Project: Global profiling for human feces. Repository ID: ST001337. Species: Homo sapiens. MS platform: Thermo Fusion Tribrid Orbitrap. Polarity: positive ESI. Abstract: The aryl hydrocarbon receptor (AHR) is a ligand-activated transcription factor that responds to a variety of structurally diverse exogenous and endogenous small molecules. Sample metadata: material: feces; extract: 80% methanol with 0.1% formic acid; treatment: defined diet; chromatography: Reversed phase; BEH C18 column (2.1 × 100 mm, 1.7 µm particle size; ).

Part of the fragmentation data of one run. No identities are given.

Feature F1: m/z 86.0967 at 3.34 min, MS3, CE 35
dominant (20-100%)	56.0498, 57.0576, 57.9677, 69.0700, 86.0970

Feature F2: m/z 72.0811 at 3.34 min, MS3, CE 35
dominant (20-100%)	55.0546, 57.0576, 72.0810
intermediate (5-20%)	56.0498, 70.0656

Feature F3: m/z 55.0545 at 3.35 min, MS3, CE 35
dominant (20-100%)	50.0696, 50.9917, 52.6367

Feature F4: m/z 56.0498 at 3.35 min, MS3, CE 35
dominant (20-100%)	51.0535, 51.8947, 53.3525, 53.3791, 56.0501

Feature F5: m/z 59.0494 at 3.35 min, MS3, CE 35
dominant (20-100%)	51.0987, 51.5463, 52.8639, 53.7974, 54.3102, 55.0863

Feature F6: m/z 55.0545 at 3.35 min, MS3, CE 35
dominant (20-100%)	50.7160

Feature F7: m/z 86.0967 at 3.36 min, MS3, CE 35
dominant (20-100%)	86.0966

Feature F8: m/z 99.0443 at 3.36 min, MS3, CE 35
dominant (20-100%)	56.4423

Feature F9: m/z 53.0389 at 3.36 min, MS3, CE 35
dominant (20-100%)	50.7953, 51.4427, 51.4529

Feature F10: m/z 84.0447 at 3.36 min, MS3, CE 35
dominant (20-100%)	56.0499, 84.0443
intermediate (5-20%)	52.1745, 56.1569

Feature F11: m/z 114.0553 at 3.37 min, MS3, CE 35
dominant (20-100%)	68.0497
intermediate (5-20%)	84.0449, 114.0544
minor (0-5%)	52.4531, 54.7773, 112.2444, 112.4941

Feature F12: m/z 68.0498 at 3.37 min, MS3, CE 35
dominant (20-100%)	68.0495
